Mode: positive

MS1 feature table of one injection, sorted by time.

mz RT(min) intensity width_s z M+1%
573.503 15.86 2.9e1 5 - -
500.516 15.86 2.6e1 6 - -
715.686 15.86 1.8e1 4 - -
756.730 15.86 1.7e1 5 - -
666.687 15.86 4.2e1 4 - -
633.618 15.86 3.9e1 5 - -
521.480 15.86 3.5e1 5 - -
468.458 15.86 2.6e1 5 - -
730.712 15.86 2.4e1 4 - -
252.876 15.86 1.3e1 5 - -
551.538 15.87 7.2e1 34 - -
563.534 15.87 5.7e1 29 - -
496.494 15.87 5.1e1 4 - -
532.494 15.87 4.7e1 5 - -
529.246 15.87 2.5e1 4 - -
499.504 15.87 2.5e1 8 - -
519.468 15.87 2.2e1 5 - -
510.501 15.88 7.7e1 6 - -
338.339 15.88 6.7e1 3 - -
706.733 15.88 3.1e1 5 - -
478.441 15.88 3.0e1 12 - -
457.334 15.88 2.1e1 4 - -
727.676 15.88 2.0e1 5 - -
362.928 15.88 1.9e1 3 - -
486.483 15.88 1.8e1 4 - -
526.532 15.89 7.0e1 4 - -
662.664 15.89 6.2e1 4 - -
673.632 15.89 4.1e1 7 - -
615.566 15.89 3.6e1 5 - -
657.613 15.89 2.6e1 6 - -
101.506 15.89 1.7e1 8 - -
136.024 15.89 1.5e1 5 - -
581.587 15.90 5.7e1 3 - -
628.579 15.90 5.1e1 10 - -
686.659 15.90 4.8e1 14 - -
518.473 15.90 4.7e1 13 - -
485.345 15.90 3.9e1 6 - -
505.442 15.90 1.6e1 5 - -
658.627 15.91 6.2e1 5 - -
652.666 15.91 5.9e1 14 - -
555.568 15.91 6.0e1 9 - -
556.571 15.91 5.9e1 12 - -
617.587 15.91 4.6e1 8 - -
561.522 15.91 4.3e1 21 - -
480.446 15.91 3.9e1 10 - -
515.536 15.91 1.4e1 4 - -
165.988 15.91 1.3e1 7 - -
583.599 15.92 4.4e1 14 - -
656.609 15.92 4.3e1 8 - -
601.537 15.92 4.1e1 4 - -
511.507 15.92 4.0e1 7 - -
651.661 15.92 4.0e1 3 - -
720.723 15.92 2.1e1 5 - -
572.528 15.93 5.3e1 7 - -
672.635 15.93 4.8e1 3 - -
146.981 15.93 4.4e1 12 - -
625.631 15.93 4.3e1 6 - -
601.545 15.93 4.2e1 10 - -
112.516 15.93 3.3e1 9 - -
731.707 15.93 2.4e1 4 - -
644.606 15.94 6.6e1 6 - -
553.551 15.94 6.0e1 34 - -
623.633 15.94 5.9e1 6 - -
678.681 15.94 5.5e1 11 - -
532.488 15.94 4.9e1 5 - -
407.339 15.94 3.4e1 5 - -
700.666 15.94 3.4e1 11 - -
441.325 15.95 6.7e1 8 - -
605.588 15.95 5.9e1 3 - -
558.502 15.95 4.1e1 3 - -
661.635 15.95 3.8e1 5 - -
509.483 15.95 2.7e1 4 - -
468.450 15.95 2.7e1 7 - -
436.378 15.95 2.4e1 5 - -
485.493 15.95 1.5e1 7 - -
543.573 15.95 1.3e1 4 - -
674.653 15.96 6.5e1 9 - -
494.467 15.96 5.3e1 19 - -
710.657 15.96 2.0e1 7 - -
442.316 15.96 1.7e1 5 - -
147.939 15.96 1.7e1 6 - -
614.569 15.97 5.2e1 5 - -
690.698 15.97 5.0e1 11 - -
603.569 15.97 4.9e1 34 - -
497.489 15.97 2.5e1 5 - -
573.499 15.97 2.3e1 4 - -
136.024 15.97 1.7e1 5 - -
586.529 15.97 5.5e1 18 - -
688.673 15.97 5.5e1 28 - -
498.495 15.97 5.4e1 9 - -
702.684 15.97 4.6e1 8 - -
482.465 15.97 4.5e1 4 - -
635.632 15.97 4.4e1 4 - -
665.679 15.97 3.9e1 6 - -
698.660 15.97 3.3e1 13 - -
717.701 15.97 2.4e1 5 - -
638.656 15.98 7.5e1 7 - -
579.566 15.98 7.0e1 19 - -
639.650 15.98 4.6e1 7 - -
686.653 15.98 4.6e1 4 1 62
